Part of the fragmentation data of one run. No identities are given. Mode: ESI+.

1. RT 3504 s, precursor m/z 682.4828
picco 341.282: 1000
picco 315.347: 352
picco 372.431: 342
picco 244.238: 339
picco 326.283: 309
picco 664.777: 305
picco 423.440: 296
picco 397.293: 287
picco 252.996: 227
picco 368.413: 179
picco 385.318: 162
picco 141.114: 108
picco 415.296: 82
picco 172.115: 75

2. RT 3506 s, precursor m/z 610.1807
picco 355.069: 1000
picco 285.009: 495
picco 221.084: 368
picco 299.061: 263
picco 149.045: 250
picco 281.051: 185
picco 239.094: 173
picco 400.984: 155
picco 418.994: 94
picco 415.036: 92
picco 344.976: 80
picco 266.998: 57
picco 167.055: 55

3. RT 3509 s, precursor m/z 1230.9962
picco 1212.856: 1000
picco 1171.523: 312
picco 603.250: 258
picco 608.192: 201
picco 470.424: 141
picco 1129.795: 136
picco 581.161: 136
picco 606.296: 127
picco 548.591: 108
picco 320.082: 107
picco 977.717: 103
picco 597.358: 102
picco 1024.646: 93
picco 437.242: 90
picco 1059.834: 78
picco 596.316: 75
picco 604.527: 63
picco 636.272: 59
picco 562.518: 57
picco 515.099: 56
picco 621.201: 52
picco 485.192: 46

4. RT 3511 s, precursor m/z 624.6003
picco 566.647: 1000
picco 607.589: 548
picco 606.509: 228
picco 564.699: 120
picco 493.600: 109
picco 548.511: 107
picco 568.284: 89
picco 379.162: 74
picco 592.622: 70
picco 437.275: 69
picco 295.325: 62
picco 129.076: 61
picco 463.208: 59
picco 327.313: 56
picco 314.361: 54
picco 171.065: 48
picco 294.174: 45

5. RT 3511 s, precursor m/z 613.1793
picco 358.067: 1000
picco 357.067: 911
picco 356.069: 779
picco 355.069: 395
picco 221.084: 329
picco 149.045: 313
picco 287.006: 256
picco 286.009: 251
picco 222.084: 232
picco 285.009: 224
picco 223.080: 208
picco 301.058: 189
picco 300.061: 167
picco 288.006: 146
picco 239.094: 137
picco 282.050: 135
picco 283.047: 131
picco 403.981: 130
picco 299.060: 123
picco 418.034: 118
picco 402.982: 117
picco 281.050: 116
picco 240.095: 112
picco 302.059: 99
picco 151.041: 88
picco 150.043: 85
picco 401.982: 84
picco 417.032: 83
picco 421.992: 81
picco 284.047: 76
picco 167.055: 74
picco 224.082: 67
picco 241.090: 64
picco 346.974: 62
picco 420.992: 60
picco 416.034: 52

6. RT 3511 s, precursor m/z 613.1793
picco 358.103: 1000
picco 357.074: 962
picco 356.079: 776
picco 355.070: 290
picco 580.049: 145
picco 595.977: 127
picco 374.154: 69
picco 372.151: 65
picco 594.614: 60
picco 282.090: 47
picco 221.028: 46
picco 222.029: 44

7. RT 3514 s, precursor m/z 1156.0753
picco 589.589: 1000
picco 588.683: 289
picco 1123.827: 211
picco 471.575: 201
picco 1112.025: 176
picco 1102.876: 159
picco 529.652: 130
picco 503.301: 122
picco 1125.558: 117
picco 755.606: 114
picco 569.420: 112
picco 528.339: 105
picco 549.254: 100
picco 486.447: 94
picco 590.570: 91
picco 1095.792: 86
picco 514.346: 81
picco 545.333: 76
picco 365.377: 72
picco 330.915: 69
picco 642.677: 67
picco 1139.925: 65
picco 412.189: 62
picco 933.899: 60
picco 697.538: 56
picco 506.290: 53
picco 624.479: 51
picco 407.377: 48
picco 811.854: 47
picco 1138.818: 47
picco 515.520: 45

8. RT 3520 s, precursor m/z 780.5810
picco 390.247: 1000
picco 393.262: 750
picco 392.274: 547
picco 762.651: 480
picco 600.580: 397
picco 394.386: 370
picco 639.646: 356
picco 391.265: 350
picco 618.652: 334
picco 388.285: 294
picco 389.320: 179
picco 387.353: 127
picco 602.693: 48
picco 418.328: 48

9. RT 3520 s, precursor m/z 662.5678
picco 607.474: 1000
picco 551.450: 187
picco 644.540: 136
picco 550.186: 75
picco 490.374: 57
picco 491.549: 52
picco 643.584: 44
picco 441.522: 41

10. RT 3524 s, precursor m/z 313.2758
picco 296.336: 1000
picco 257.262: 535
picco 295.260: 192
picco 159.084: 184
picco 201.124: 176
picco 135.096: 132
picco 111.098: 114

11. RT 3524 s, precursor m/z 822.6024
picco 184.073: 1000
picco 167.979: 175
picco 185.989: 49

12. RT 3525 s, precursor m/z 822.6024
picco 822.609: 1000
picco 681.564: 609
picco 763.689: 37
picco 724.497: 25

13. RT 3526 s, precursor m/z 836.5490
picco 184.073: 1000
picco 146.981: 370
picco 207.997: 227
picco 653.539: 209
picco 341.304: 164
picco 651.530: 155
picco 631.564: 114
picco 738.562: 82
picco 653.622: 79
picco 185.076: 67
picco 246.088: 42

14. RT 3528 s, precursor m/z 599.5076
picco 313.226: 1000
picco 269.204: 122
picco 287.113: 101
picco 343.317: 70
picco 543.439: 66
picco 250.305: 51
picco 251.225: 46
picco 185.174: 44

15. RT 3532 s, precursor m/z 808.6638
picco 184.073: 1000
picco 185.077: 68
picco 264.268: 46

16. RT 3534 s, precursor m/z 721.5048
picco 580.559: 1000
picco 184.018: 138
picco 579.645: 125
picco 606.620: 55
picco 623.539: 42
picco 704.632: 41

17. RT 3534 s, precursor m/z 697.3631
picco 323.267: 1000
picco 680.250: 690
picco 339.970: 272
picco 305.260: 192

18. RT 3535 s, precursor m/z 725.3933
picco 627.614: 1000
picco 364.215: 306
picco 682.380: 141
picco 365.209: 140
picco 624.381: 136
picco 483.385: 122
picco 707.696: 122
picco 362.438: 117
picco 601.549: 110
picco 563.614: 109
picco 651.777: 60
picco 680.685: 60
picco 605.596: 58
picco 602.627: 56
picco 409.331: 55
picco 439.699: 53
picco 280.238: 48
picco 361.316: 45
picco 311.279: 44

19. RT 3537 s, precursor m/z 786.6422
picco 727.577: 1000
picco 184.027: 506
picco 294.255: 222
picco 645.517: 197
picco 768.537: 184
picco 503.194: 146
picco 296.271: 125
picco 505.331: 117
picco 663.646: 96
picco 510.524: 89
picco 726.578: 86
picco 743.547: 82
picco 355.429: 82
picco 605.785: 79
picco 755.617: 77
picco 606.678: 70
picco 448.772: 62
picco 744.575: 60
picco 784.687: 46
picco 593.602: 45
picco 648.655: 45
picco 631.781: 43

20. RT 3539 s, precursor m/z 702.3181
picco 339.288: 1000
picco 702.319: 764
picco 313.273: 632
picco 364.260: 126
picco 311.257: 67
picco 390.277: 60
picco 109.101: 52
picco 266.283: 45

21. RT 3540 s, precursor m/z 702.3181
picco 702.324: 1000
picco 364.236: 175
picco 390.334: 100
picco 684.539: 54
picco 339.238: 37
picco 392.329: 25
picco 313.276: 13
picco 683.931: 11
picco 325.287: 8
picco 685.471: 8

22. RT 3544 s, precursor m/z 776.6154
picco 733.647: 1000
picco 392.310: 794
picco 183.947: 601
picco 635.659: 225
picco 385.347: 147
picco 414.295: 113
picco 652.628: 96
picco 653.495: 88
picco 655.621: 67
picco 536.353: 67
picco 613.612: 63
picco 460.528: 58
picco 436.032: 54
picco 678.535: 47
picco 466.298: 46
picco 511.605: 45
picco 395.219: 42

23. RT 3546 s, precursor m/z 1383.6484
picco 651.573: 1000
picco 783.224: 683
picco 1023.842: 669
picco 1366.159: 659
picco 1113.484: 631
picco 1364.990: 571
picco 900.812: 471
picco 1020.431: 429
picco 1241.821: 423
picco 1324.971: 417
picco 577.655: 371
picco 916.769: 367
picco 1099.660: 345
picco 1323.247: 312
picco 784.807: 246
picco 592.833: 227
picco 755.297: 227
picco 614.615: 184
picco 757.760: 165
picco 1340.964: 152
picco 770.181: 84
picco 831.467: 66

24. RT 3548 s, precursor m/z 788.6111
picco 184.009: 1000
picco 745.597: 120
picco 292.290: 46

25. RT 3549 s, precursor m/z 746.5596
picco 605.587: 1000
picco 184.022: 331

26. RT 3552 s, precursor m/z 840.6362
picco 184.018: 1000
picco 655.610: 570
picco 753.633: 55
picco 660.628: 49
picco 742.673: 43

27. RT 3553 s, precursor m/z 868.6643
picco 184.028: 1000
picco 185.021: 233
picco 683.720: 100
picco 185.971: 75
picco 781.687: 67
picco 661.784: 65
picco 584.304: 56
picco 208.010: 44
picco 770.712: 40

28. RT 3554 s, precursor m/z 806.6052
picco 497.319: 1000
picco 551.421: 317
picco 498.379: 154
picco 645.746: 124
picco 627.725: 123
picco 552.424: 110
picco 626.783: 82
picco 391.349: 71
picco 666.560: 70
picco 417.462: 53

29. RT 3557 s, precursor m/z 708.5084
picco 663.307: 1000
picco 690.519: 832
picco 523.509: 722
picco 367.255: 678
picco 664.018: 451
picco 609.602: 447
picco 458.441: 352
picco 421.346: 345
picco 698.158: 336
picco 395.410: 310
picco 251.184: 204
picco 533.353: 190
picco 213.084: 183
picco 457.390: 165
picco 253.126: 154
picco 349.370: 151
picco 479.530: 139
picco 185.238: 109
picco 368.286: 98
picco 365.086: 98
picco 325.077: 80

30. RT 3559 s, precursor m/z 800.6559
picco 638.750: 1000
picco 757.594: 604
picco 620.716: 538
picco 183.991: 537
picco 602.817: 509
picco 677.580: 423
picco 515.277: 385
picco 282.200: 337
picco 742.214: 295
picco 782.891: 288
picco 657.958: 279
picco 605.596: 234
picco 479.098: 194
picco 623.695: 187
picco 548.377: 174
picco 643.184: 156
picco 544.232: 156
picco 532.524: 146
picco 603.728: 145
picco 185.115: 138
picco 756.553: 133
picco 676.579: 129
picco 741.463: 93
picco 507.564: 80
picco 600.315: 75
picco 380.346: 46

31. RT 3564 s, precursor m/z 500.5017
picco 363.409: 1000
picco 410.424: 896
picco 483.128: 863
picco 312.124: 707
picco 403.341: 680
picco 392.428: 668
picco 445.304: 486
picco 470.459: 335
picco 347.219: 333
picco 441.287: 281
picco 167.029: 206

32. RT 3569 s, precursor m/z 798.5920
picco 755.709: 1000
picco 618.625: 872
picco 657.709: 678
picco 184.062: 539
picco 636.682: 527
picco 616.713: 386
picco 780.696: 340
picco 739.594: 305
picco 763.874: 295
picco 781.644: 208
picco 615.600: 201
picco 617.716: 193
picco 414.486: 136
picco 508.483: 105
picco 675.419: 92
picco 655.796: 65
picco 509.223: 59
picco 605.648: 59
picco 514.321: 52
picco 738.544: 52
picco 742.575: 46

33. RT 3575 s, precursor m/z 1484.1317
picco 780.627: 1000
picco 392.240: 406
picco 704.667: 220
picco 1031.005: 209
picco 639.780: 140
picco 389.271: 126
picco 563.700: 105
picco 954.842: 99

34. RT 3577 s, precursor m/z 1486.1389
picco 781.655: 1000
picco 782.634: 633
picco 780.610: 532
picco 392.382: 476
picco 393.266: 294
picco 705.696: 221
picco 390.295: 202
picco 955.932: 158
picco 389.262: 156
picco 1032.968: 148
picco 704.625: 124
picco 956.952: 118
picco 1031.918: 107
picco 706.655: 92
picco 564.570: 86
picco 639.828: 60
picco 955.241: 57
picco 563.597: 54
picco 640.666: 51
picco 391.475: 46
picco 641.741: 45
picco 513.413: 41

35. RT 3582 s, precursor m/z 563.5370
picco 307.240: 1000
picco 289.282: 487
picco 212.120: 146
picco 465.278: 119
picco 257.302: 98
picco 239.142: 82
picco 282.271: 77
picco 329.219: 67

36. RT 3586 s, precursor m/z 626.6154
picco 608.727: 1000
picco 262.257: 168
picco 581.625: 121
picco 341.301: 94
picco 339.347: 77
picco 340.338: 63
picco 563.579: 54
picco 590.936: 52
picco 611.292: 47
picco 393.294: 40

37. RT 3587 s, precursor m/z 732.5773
picco 184.073: 1000
picco 368.323: 847
picco 369.326: 598
picco 367.320: 461
picco 340.292: 190
picco 365.264: 129
picco 339.288: 116
picco 364.260: 110
picco 341.295: 102
picco 366.267: 88

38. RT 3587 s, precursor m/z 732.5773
picco 365.244: 1000
picco 364.218: 771
picco 366.308: 511
picco 714.569: 454
picco 368.278: 317
picco 393.279: 223
picco 367.267: 220
picco 369.302: 207
picco 394.271: 176
picco 392.261: 147
picco 183.968: 103
picco 713.639: 93
picco 340.333: 41

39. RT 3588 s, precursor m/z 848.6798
picco 184.073: 1000
picco 805.517: 43

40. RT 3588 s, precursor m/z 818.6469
picco 184.073: 1000
picco 185.076: 216
picco 818.646: 138
picco 186.077: 77

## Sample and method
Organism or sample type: Mus musculus
Mass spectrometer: LTQ Orbitrap Velos
Study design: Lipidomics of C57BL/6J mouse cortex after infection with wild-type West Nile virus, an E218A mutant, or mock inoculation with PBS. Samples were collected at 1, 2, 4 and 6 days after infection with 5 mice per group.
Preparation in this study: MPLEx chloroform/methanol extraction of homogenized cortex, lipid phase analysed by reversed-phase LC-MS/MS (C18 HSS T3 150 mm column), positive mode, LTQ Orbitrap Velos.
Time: 4 days
Treatment: West Nile virus E218A mutant
Extract: MPLEx chloroform/methanol, lipid phase
Method: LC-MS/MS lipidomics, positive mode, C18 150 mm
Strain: C57BL/6J
Material: brain cortex
Dataset: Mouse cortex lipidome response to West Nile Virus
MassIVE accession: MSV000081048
